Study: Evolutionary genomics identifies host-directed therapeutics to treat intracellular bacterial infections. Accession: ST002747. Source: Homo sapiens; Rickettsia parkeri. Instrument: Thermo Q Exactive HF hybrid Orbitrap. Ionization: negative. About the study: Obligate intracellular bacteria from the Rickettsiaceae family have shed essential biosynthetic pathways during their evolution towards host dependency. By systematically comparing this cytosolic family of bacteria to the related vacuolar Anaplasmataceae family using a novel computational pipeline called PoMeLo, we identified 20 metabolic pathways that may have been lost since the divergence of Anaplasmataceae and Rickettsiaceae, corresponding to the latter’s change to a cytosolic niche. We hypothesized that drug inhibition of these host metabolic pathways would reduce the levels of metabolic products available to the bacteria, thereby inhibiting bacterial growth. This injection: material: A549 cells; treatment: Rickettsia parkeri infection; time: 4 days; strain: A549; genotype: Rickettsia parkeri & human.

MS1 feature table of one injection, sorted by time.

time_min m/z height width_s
1.09 222.8112 9.5e5 3
1.09 80.9749 6.0e5 116
1.09 277.1445 5.5e5 2
1.09 452.0817 3.2e5 2
1.09 66.2874 3.1e5 2
1.09 230.8430 2.9e5 3
1.09 66.2885 2.6e5 2
1.09 130.9925 2.5e5 8
1.09 269.2123 2.2e5 3
1.09 193.0869 2.1e5 3
1.09 286.8838 1.9e5 3
1.09 411.0785 1.8e5 2
1.09 216.8219 1.6e5 3
1.09 211.1340 1.6e5 3
1.09 215.1286 1.3e5 2
1.09 117.9286 1.3e5 14
1.09 224.8081 1.2e5 3
1.09 185.1182 1.2e5 4
1.09 185.0454 1.2e5 2
1.09 288.8820 1.0e5 2
1.09 208.8513 9.9e5 2
1.09 144.9234 9.4e5 15
1.09 186.9036 8.7e5 2
1.09 278.8284 8.6e5 3
1.09 301.8347 6.5e5 2
1.09 178.9773 6.5e5 2
1.09 245.8172 6.1e5 2
1.09 135.0451 6.1e5 2
1.09 251.8523 5.3e5 1
1.09 228.8460 4.4e5 3
1.09 325.1843 3.7e5 2
1.09 142.9138 3.5e5 2
1.09 176.8748 3.4e5 3
1.09 187.8422 3.4e5 2
1.09 239.8283 2.4e5 2
1.09 157.9008 2.3e5 1
1.09 253.8493 2.2e5 1
1.09 210.8672 1.9e5 3
1.09 203.9059 1.8e5 2
1.09 193.8770 1.8e5 3
1.09 244.9092 1.6e5 1
1.09 168.1029 1.5e5 2
1.09 182.8744 1.5e5 2
1.09 202.8470 1.4e5 3
1.09 282.8221 1.3e5 3
1.09 146.9082 1.1e5 3
1.09 187.9036 1.1e5 1
1.09 88.0041 1.1e5 17
1.10 381.2318 6.9e5 2
1.10 352.1590 3.3e5 2
1.10 181.8530 1.8e5 3
1.10 257.1395 1.6e5 2
1.10 431.1841 1.5e5 2
1.10 268.0683 1.3e5 2
1.10 146.9875 1.2e5 3
1.10 145.9236 1.2e5 15
1.10 132.9234 1.1e5 15
1.11 273.1345 9.3e5 2
1.11 280.8254 5.7e5 3
1.11 329.1525 3.9e5 3
1.11 533.2920 3.4e5 2
1.11 236.1054 2.1e5 2
1.11 116.3265 1.7e5 2
1.11 215.0925 1.6e5 2
1.11 221.1546 1.6e5 2
1.11 523.2634 1.5e5 2
1.11 331.1498 1.3e5 2
1.11 263.1056 1.3e5 2
1.11 407.1691 1.2e5 2
1.11 116.3291 1.1e5 2
1.11 289.1295 1.1e5 3
1.11 337.0540 9.8e4 2
1.11 100.9336 1.1e6 15
1.11 311.1689 7.2e5 4
1.11 171.1026 5.2e5 3
1.11 197.1183 2.6e5 2
1.11 259.0011 2.4e5 15
1.11 99.9258 2.2e5 15
1.11 323.0137 1.5e5 15
1.11 101.9338 1.1e5 15
1.12 155.8741 5.6e5 3
1.12 157.8719 3.2e5 3
1.13 211.0976 2.0e5 3
1.14 375.2421 1.0e6 3
1.14 402.2610 2.2e5 2
1.14 453.2586 1.2e5 2
1.14 425.2581 3.6e5 3
1.14 426.9682 3.5e5 2
1.14 193.8156 3.5e5 10
1.14 187.1339 2.8e5 3
1.14 333.2204 2.6e5 2
1.14 127.0149 2.0e5 3
1.14 313.2386 1.8e5 3
1.14 90.9872 1.7e5 8
1.14 198.8084 1.7e5 9
1.14 213.1132 1.5e5 6
1.14 157.0869 1.4e5 4
1.14 196.8113 1.4e5 9
1.14 183.1026 1.4e5 4
1.14 345.1472 1.4e5 3
1.14 335.2358 1.2e5 2
1.14 460.0827 1.1e5 2
1.15 229.1445 4.7e5 2
1.15 285.2436 2.9e5 2
1.15 213.0153 2.8e5 2
1.15 305.1793 1.2e5 2
1.15 295.2279 1.1e5 2
1.15 223.0199 1.1e5 5
1.16 307.2046 1.1e6 2
1.16 432.0696 4.3e5 2
1.16 434.0664 3.6e5 2
1.16 215.1652 2.0e5 3
1.16 67.8074 1.7e5 2
1.16 317.2334 1.7e5 2
1.16 389.1914 1.5e5 2
1.16 412.1561 1.4e5 2
1.16 67.8086 1.3e5 2
1.16 436.0636 1.3e5 2
1.16 334.2237 1.2e5 3
1.16 417.1583 1.1e5 2
1.16 387.1946 5.0e5 2
1.16 269.2123 4.1e5 2
1.16 396.0928 3.5e5 2
1.16 329.1867 2.8e5 2
1.16 149.0243 1.6e5 2
1.16 128.0353 1.5e5 16
1.16 354.1505 1.3e5 2
1.16 160.9867 1.3e5 2
1.16 333.2074 1.2e5 2
1.16 120.0567 9.4e4 2
1.17 173.1182 7.9e5 3
1.17 199.0976 5.3e5 3
1.17 311.1863 3.5e5 2
1.17 163.0400 3.3e5 2
1.17 371.0595 2.7e5 2
1.17 257.2123 2.3e5 2
1.17 197.0819 2.0e5 5
1.17 169.0870 1.8e5 11
1.17 119.0502 1.2e5 2
1.18 182.0095 8.9e5 3
1.18 273.1345 2.3e5 3
1.18 259.1187 2.1e5 2
1.18 243.1966 2.0e5 2
1.18 108.0455 1.6e5 2
1.18 255.0874 1.2e5 3
1.18 349.2024 1.2e5 2
1.18 479.2839 4.6e5 3
1.18 285.2072 3.8e5 3
1.18 92.9280 2.5e5 8
1.18 201.1496 1.9e5 3
1.18 136.0403 1.8e5 2
1.18 227.9795 1.7e5 2
1.18 305.0636 1.4e5 2
1.18 179.0874 1.4e5 2
1.18 371.2441 1.4e5 2
1.18 143.0713 1.1e5 9
1.19 205.8397 7.6e5 7
1.19 94.9251 1.7e5 8
1.19 181.8375 1.7e5 8
1.19 469.2843 1.5e5 2
1.19 166.8331 1.3e5 10
1.19 211.1340 1.3e5 3
1.19 126.0560 1.1e5 3
1.19 125.8731 1.1e5 9
1.19 168.0303 9.8e4 3
1.19 355.2852 9.7e4 2
1.20 259.8162 7.0e5 8
1.20 231.0874 3.3e5 2
1.20 254.0307 2.5e5 2
1.20 329.2698 2.3e5 2
1.20 209.0855 2.0e5 2
1.20 297.8691 1.7e5 7
1.20 253.8269 1.3e5 7
1.20 221.0587 1.2e5 2
1.20 158.0822 1.2e5 15
1.20 245.1396 1.1e5 3
1.21 185.0819 6.5e5 5
1.21 134.8651 3.2e5 8
1.21 173.0819 3.1e5 2
1.21 271.1917 3.0e5 3
1.21 170.8708 2.6e5 10
1.21 211.0976 2.0e5 2
1.21 141.0557 1.9e5 3
1.21 215.1288 1.8e5 2
1.21 258.8189 1.5e5 7
1.21 136.8630 1.4e5 8
1.21 283.1916 1.2e5 3
1.21 167.0019 2.6e5 2
1.21 193.0870 2.3e5 3
1.21 159.0074 1.2e5 9
1.21 198.0230 1.1e5 2
1.22 270.0257 7.4e5 3
1.22 195.1391 6.9e5 2
1.22 176.9979 2.9e5 6
1.22 320.0609 2.3e5 2
1.22 164.9000 2.3e5 2
1.22 91.0202 1.8e5 5
1.22 122.0247 1.7e5 3
1.22 248.9219 1.4e5 13
1.22 155.0713 1.4e5 4
